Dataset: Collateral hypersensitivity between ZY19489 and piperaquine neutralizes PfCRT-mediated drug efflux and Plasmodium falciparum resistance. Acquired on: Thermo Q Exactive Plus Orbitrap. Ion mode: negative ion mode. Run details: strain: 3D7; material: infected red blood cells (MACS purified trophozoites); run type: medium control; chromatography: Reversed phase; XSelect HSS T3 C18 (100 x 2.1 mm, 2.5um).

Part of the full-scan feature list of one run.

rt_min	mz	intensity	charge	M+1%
19.12	524.408	7.4e4	-	-
19.13	368.318	5.2e5	1	21
19.13	334.251	5.1e5	1	20
19.13	348.201	4.4e5	-	-
19.13	347.205	2.1e5	-	-
19.13	541.387	6.6e4	-	-
19.13	356.282	6.2e4	-	-
19.14	314.198	6.3e5	1	18
19.14	553.387	3.7e5	1	31
19.14	317.201	3.3e5	1	15
19.14	300.182	3.2e5	-	-
19.14	250.218	1.5e5	-	-
19.14	404.295	8.9e4	-	-
19.14	338.212	7.7e4	-	-
19.14	542.419	5.9e4	-	-
19.14	306.172	5.8e4	-	-
19.15	346.180	5.8e5	1	17
19.15	392.207	1.4e5	-	-
19.15	305.201	1.3e5	-	-
19.15	370.227	1.2e5	-	-
19.15	290.154	1.0e5	-	-
19.15	526.460	8.7e4	-	-
19.15	539.371	6.5e4	-	-
19.15	347.175	6.5e4	-	-
19.16	372.221	2.9e5	-	-
19.16	416.228	2.7e5	1	18
19.16	406.191	1.9e5	-	-
19.16	415.232	1.3e5	-	-
19.16	621.414	1.2e5	-	-
19.16	537.356	9.9e4	-	-
19.16	371.225	6.0e4	-	-
19.17	328.287	5.0e5	1	22
19.17	329.245	4.4e5	1	18
19.17	313.166	7.9e4	-	-
19.17	367.225	7.4e4	-	-
19.18	294.172	3.7e5	1	17
19.18	339.302	3.1e5	1	21
19.18	385.308	1.9e5	1	22
19.18	402.206	9.4e4	-	-
19.18	650.513	5.8e4	-	-
19.19	319.216	6.5e5	1	19
19.19	328.214	6.3e5	-	-
19.19	365.245	3.2e5	1	20
19.19	373.178	1.9e5	1	22
19.19	357.232	1.3e5	-	-
19.19	389.246	1.2e5	-	-
19.19	481.402	7.3e4	-	-
19.19	302.234	6.6e4	-	-
19.19	423.360	6.0e4	-	-
19.20	346.261	2.4e5	1	21
19.20	362.971	2.0e5	-	-
19.20	373.313	1.8e5	1	19
19.20	394.295	1.1e5	-	-
19.20	322.216	1.0e5	-	-
19.20	362.256	7.5e4	-	-
19.20	318.980	6.8e4	-	-
19.20	359.229	6.4e4	-	-
19.21	408.280	1.7e5	-	-
19.21	395.329	1.7e5	1	27
19.21	348.268	9.0e4	-	-
19.22	309.256	3.0e5	1	18
19.22	541.460	5.8e4	-	-
19.23	264.138	3.6e5	1	15
19.23	332.245	3.3e5	1	22
19.23	281.177	1.9e5	-	-
19.23	380.209	1.6e5	-	-
19.23	350.175	1.1e5	-	-
19.23	341.198	7.9e4	-	-
19.23	324.182	7.3e4	-	-
19.23	416.322	6.5e4	-	-
19.24	391.274	2.5e5	1	24
19.24	426.324	1.1e5	-	-
19.24	385.236	8.9e4	-	-
19.24	336.303	7.7e4	-	-
19.24	579.512	7.2e4	-	-
19.24	355.297	6.2e4	-	-
19.25	372.280	1.4e5	-	-
19.25	382.308	7.8e4	-	-
19.25	384.313	6.7e4	-	-
19.26	302.190	6.7e5	1	25
19.26	330.185	4.9e5	1	19
19.26	339.230	4.6e5	1	21
19.26	353.282	3.4e5	1	25
19.26	359.212	3.3e5	-	-
19.26	315.266	2.6e5	1	18
19.26	399.251	2.5e5	1	25
19.26	394.224	1.4e5	-	-
19.26	332.272	1.0e5	-	-
19.26	493.366	9.6e4	-	-
19.26	260.143	8.3e4	-	-
19.26	408.313	7.9e4	-	-
19.26	360.202	6.9e4	-	-
19.27	412.272	4.3e5	1	26
19.27	323.235	2.7e5	1	19
19.27	375.207	2.4e5	1	18
19.27	509.397	1.3e5	1	31
19.27	537.392	7.8e4	-	-
19.27	283.203	7.6e4	-	-
19.27	521.397	6.8e4	-	-
19.27	458.274	6.2e4	-	-
